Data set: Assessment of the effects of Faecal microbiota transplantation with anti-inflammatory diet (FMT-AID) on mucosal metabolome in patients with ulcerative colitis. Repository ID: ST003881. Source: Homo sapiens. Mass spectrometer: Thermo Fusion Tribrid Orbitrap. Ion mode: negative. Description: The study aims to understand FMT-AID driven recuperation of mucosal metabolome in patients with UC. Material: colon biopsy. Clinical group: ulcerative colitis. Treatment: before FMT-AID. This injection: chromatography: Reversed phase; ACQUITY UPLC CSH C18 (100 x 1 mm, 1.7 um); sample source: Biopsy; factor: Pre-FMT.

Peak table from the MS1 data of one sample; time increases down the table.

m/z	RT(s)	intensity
328.0901	175	1.6e4
325.0324	175	1.4e4
133.0505	175	1.2e4
168.9811	175	1.2e4
267.0823	175	1.2e4
326.0566	175	1.2e4
247.9626	175	1.0e4
215.0674	175	9.8e3
283.9134	175	9.2e3
97.9593	175	8.3e3
166.0590	175	7.3e3
113.0606	175	6.4e3
123.0279	175	6.2e3
397.0316	177	3.9e4
171.0274	177	3.2e4
305.0475	177	1.8e4
465.0191	177	1.8e4
204.9667	177	1.6e4
387.0231	177	1.6e4
232.9980	177	1.2e4
90.9970	177	1.1e4
461.9787	177	1.1e4
79.9572	177	7.9e3
139.0399	177	6.4e3
164.9474	179	8.0e4
411.9962	179	3.8e4
403.0485	179	3.5e4
365.0411	179	3.5e4
336.0599	179	3.2e4
90.9948	179	3.1e4
535.1546	179	1.9e4
162.8933	179	1.7e4
285.0730	179	1.5e4
258.9161	179	1.4e4
385.0095	179	1.3e4
88.0120	179	1.1e4
126.9049	179	9.8e3
313.0792	179	9.0e3
267.1214	179	8.6e3
143.9353	179	8.4e3
234.9774	179	7.9e3
105.0171	180	3.5e4
422.9417	180	6.7e3
91.0125	182	4.1e4
173.5390	182	3.5e4
179.9362	182	2.2e4
194.0129	182	1.5e4
251.9383	182	8.5e3
106.0225	182	5.7e3
209.9269	184	1.5e4
158.8930	184	7.8e3
196.9411	184	7.7e3
214.0487	184	6.9e3
198.9364	186	5.5e4
146.9385	186	3.1e4
129.9362	186	2.0e4
88.0039	186	1.4e4
399.0101	186	1.0e4
370.0029	186	8.6e3
190.9284	188	6.9e4
142.9961	188	2.8e4
190.0721	188	1.1e4
169.0869	188	7.9e3
102.9486	188	7.7e3
146.0458	188	7.5e3
148.9620	188	6.3e3
248.9001	189	2.1e4
173.0067	189	2.1e4
163.9413	189	1.5e4
172.0615	189	1.3e4
160.8926	189	1.3e4
359.8526	189	1.1e4
390.9815	189	9.6e3
95.0249	189	8.7e3
655.1091	189	8.1e3
161.0262	189	6.6e3
173.1183	189	5.7e3
96.9494	189	5.2e3
241.8826	191	3.9e4
184.9159	191	3.2e4
257.0781	191	2.0e4
104.0207	191	1.8e4
361.0908	191	1.7e4
233.9469	191	1.5e4
85.0293	191	7.3e3
259.1301	191	7.1e3
428.9585	191	6.2e3
353.8961	193	2.9e4
633.1273	193	2.8e4
305.9318	193	1.9e4
162.9337	193	1.3e4
296.9842	193	1.1e4
599.0974	193	1.1e4
248.9189	193	1.1e4
116.9309	193	1.0e4
326.9036	193	7.4e3
201.1133	193	7.3e3
155.0349	193	6.9e3
145.0313	193	5.9e3
291.8652	195	2.1e4
205.9327	195	1.8e4
241.8921	195	1.4e4
375.8781	195	1.4e4
309.8702	195	1.3e4
369.8611	195	1.0e4
376.0863	195	1.0e4
309.0222	195	9.9e3
304.0676	195	9.2e3
184.8897	195	7.7e3
403.8787	195	7.4e3
176.9521	195	6.6e3
91.0129	196	4.4e4
414.0435	196	2.5e4
218.0670	196	1.4e4
325.8623	196	1.3e4
232.9446	196	8.9e3
617.1082	196	8.6e3
239.0440	196	6.4e3
128.0715	196	6.4e3
378.9186	198	2.5e4
232.9351	198	1.1e4
98.9642	198	1.1e4
294.9838	198	8.5e3
171.9469	198	7.0e3
145.9416	198	6.9e3
123.0279	198	5.9e3
248.9606	200	5.1e4
199.0724	200	1.6e4
290.9673	200	1.1e4
328.9039	200	1.0e4
345.1417	200	1.0e4
472.1665	200	8.4e3
252.9035	200	8.1e3
329.8386	200	8.1e3
103.9201	200	6.5e3
238.9318	200	6.2e3
404.1789	202	9.7e4
368.9995	202	8.7e4
305.0182	202	5.7e4
335.8911	202	5.0e4
205.9359	202	2.3e4
352.8538	202	1.8e4
260.9164	202	1.7e4
391.9005	202	1.6e4
159.8938	202	1.4e4
372.9740	202	1.3e4
143.9326	202	1.2e4
237.9304	202	1.0e4
243.9471	202	1.0e4
424.8182	202	7.6e3
364.0266	202	6.9e3
360.9709	203	3.6e4
264.1372	203	3.5e4
233.9309	203	3.4e4
186.9295	203	3.0e4
146.9232	203	2.5e4
289.8855	203	1.3e4
446.9061	203	1.1e4
90.9970	203	9.5e3
311.8336	203	9.1e3
432.0139	203	9.0e3
316.8875	203	8.9e3
286.9084	203	8.5e3
325.9012	203	7.9e3
137.0355	203	6.1e3
194.9898	203	6.0e3
117.9189	203	5.7e3
219.0776	205	5.7e4
310.9312	205	5.7e4
91.0130	205	3.9e4
261.8511	205	2.3e4
254.9171	205	1.6e4
343.9951	205	1.4e4
196.9854	205	1.4e4
309.1023	205	1.3e4
223.1188	205	9.5e3
132.8677	205	7.7e3
277.8769	205	6.9e3
404.0150	207	3.0e4
372.9015	207	1.9e4
197.9024	207	1.4e4
236.9266	207	1.2e4
440.0120	207	9.2e3
385.8738	207	8.4e3
287.0651	207	6.5e3
285.0730	207	6.4e3
224.9993	207	6.1e3
383.1145	209	3.0e4
356.8307	209	1.1e4
359.8713	209	1.1e4
320.0514	209	6.0e3
240.0515	211	1.7e4
425.9970	211	1.5e4
291.8838	211	1.5e4
440.9615	211	1.3e4
421.8837	211	8.3e3
208.9324	211	7.8e3
112.9877	211	7.4e3
493.9846	211	5.9e3
257.9137	212	3.2e4
304.0342	212	2.3e4
418.9796	212	2.1e4
322.0664	212	1.9e4
419.9883	212	1.8e4
609.0758	212	1.1e4
433.8717	212	8.2e3
240.9030	212	7.3e3
161.8940	212	7.3e3
579.0274	212	6.9e3
252.9164	212	6.7e3
101.0050	212	6.7e3
418.0300	214	2.7e4
410.0319	214	2.7e4
307.8907	214	2.1e4
292.1404	214	1.9e4
237.0882	214	1.8e4
190.8884	214	1.3e4
237.9078	214	1.1e4
340.9932	214	1.1e4
102.9333	214	8.3e3
384.9356	214	8.0e3
177.0212	214	7.4e3
163.8973	214	7.4e3
240.8709	214	7.0e3
429.1265	216	4.5e4
227.0675	216	2.5e4
112.9991	216	2.3e4
263.0442	216	2.0e4
290.0632	216	1.5e4
200.0565	216	1.0e4
227.8944	216	9.8e3
187.8888	216	9.2e3
420.8412	216	7.2e3
379.0503	216	6.3e3
273.0730	218	7.2e4
303.9137	218	4.5e4
91.0128	218	4.5e4
371.9012	218	2.5e4
365.8838	218	2.3e4
440.8891	218	1.2e4
322.8869	218	1.0e4
259.9339	218	6.9e3
196.9411	218	6.8e3
145.0141	218	6.8e3
336.8909	218	6.2e3
228.9967	219	4.1e4
127.0148	219	3.6e4
236.9296	219	2.4e4
208.0180	219	1.4e4
187.1088	219	8.9e3
226.9661	219	7.9e3
299.9192	219	7.9e3
268.8685	219	7.8e3
358.9548	219	5.9e3
259.1301	219	5.9e3
162.9397	219	5.6e3
391.0163	221	3.0e4
379.0567	221	2.1e4
275.9188	221	1.8e4
89.0337	221	1.6e4
229.8743	221	1.5e4
89.0263	221	1.2e4
437.8485	221	9.4e3
286.9699	221	8.8e3
437.9059	221	6.9e3
176.9521	221	5.8e3
251.0787	223	4.6e4
380.0596	223	1.8e4
275.8799	223	1.6e4
588.0756	223	1.1e4
372.1066	223	1.0e4
452.0204	223	1.0e4
146.9232	225	2.8e4
98.0246	225	1.6e4
309.8566	225	7.7e3
112.9724	225	7.4e3
166.0590	225	7.2e3
237.0915	227	1.0e5
260.0235	227	2.5e4
266.0897	227	1.9e4
160.0614	227	1.7e4
418.0970	227	1.6e4
89.0151	227	1.5e4
262.9119	227	8.4e3
173.1183	227	7.2e3
145.0313	227	6.3e3
174.9605	227	5.5e3
329.0853	228	8.3e4
134.0471	228	5.7e4
91.0136	228	3.0e4
251.1038	228	6.5e3
317.0992	230	5.0e4
384.0328	230	3.7e4
303.0836	230	3.3e4
257.0782	230	2.0e4
364.0555	230	1.2e4
446.0033	230	8.3e3
453.0758	230	7.7e3
202.0722	230	7.3e3
147.0662	232	1.7e4
215.1402	232	1.3e4
411.1887	232	1.2e4
267.0649	234	5.3e4
182.0458	234	3.6e4
471.0360	234	1.8e4
412.2567	234	1.3e4
533.0063	234	1.2e4
194.9899	234	9.3e3
365.0410	235	1.0e5
385.0095	235	6.0e4
326.0567	235	5.8e4
451.1208	235	4.9e4
325.0323	235	4.5e4
365.0505	235	4.5e4
313.0791	235	4.4e4
465.0190	235	4.0e4
630.1320	235	4.0e4
366.9987	235	3.5e4
625.1240	235	3.3e4
461.9785	235	3.0e4
479.9836	235	3.0e4
357.1054	235	2.8e4
415.0043	235	2.1e4
406.9915	235	2.0e4
343.0898	235	1.8e4
66.7682	235	1.8e4
352.0512	235	1.6e4
591.1097	235	1.4e4
614.1372	235	1.3e4
441.0920	235	1.2e4
351.0349	235	1.0e4
66.7688	235	9.6e3
393.0198	235	7.9e3
501.9659	235	7.2e3
328.0900	237	1.0e5
267.0822	237	6.9e4
313.0395	237	5.3e4
267.0661	237	4.6e4
267.0271	237	4.4e4
572.1474	237	3.2e4
387.0230	237	3.2e4
428.0883	237	2.9e4
596.1711	237	2.7e4
345.0803	237	2.4e4
619.1071	237	2.3e4
412.0426	237	2.2e4
380.0516	237	2.1e4
399.1160	237	1.8e4
283.0818	237	1.7e4
427.0069	237	1.6e4
649.0683	237	1.4e4
293.0702	237	1.3e4
327.0293	237	1.2e4
173.0089	237	1.2e4
336.0583	237	9.7e3
318.0613	239	2.7e4
355.2352	239	1.6e4
418.0596	239	1.5e4
351.1321	239	1.3e4
87.0450	239	1.2e4
211.0014	239	1.1e4
302.1358	239	7.7e3
235.0824	241	5.8e4
199.0224	241	1.5e4
363.0480	241	1.1e4
199.0976	241	7.2e3
363.0542	242	7.3e4
91.0128	242	4.3e4
90.9934	242	3.1e4
246.9680	242	1.1e4
208.9346	242	1.1e4
408.1526	242	1.1e4
128.0716	242	9.4e3
535.0375	242	7.0e3
197.0585	244	4.8e4
347.0400	244	3.6e4
486.2209	244	2.6e4
227.9949	244	2.2e4
399.2000	244	1.7e4
244.9852	244	1.3e4
73.9704	244	1.1e4
418.9797	244	9.1e3
211.0976	244	9.1e3
70.0296	244	8.7e3
359.8712	244	6.5e3
123.0279	244	6.3e3
275.0652	246	6.8e4
190.0509	246	5.3e4
373.1003	246	4.7e4
320.0478	246	2.7e4
146.9232	246	2.5e4
337.0358	246	1.9e4
89.0153	246	1.4e4
162.9336	246	1.3e4
352.0002	246	1.1e4
465.1740	246	1.1e4
329.1833	246	9.4e3
116.0174	246	9.3e3
237.9078	246	8.5e3
280.9384	246	7.4e3
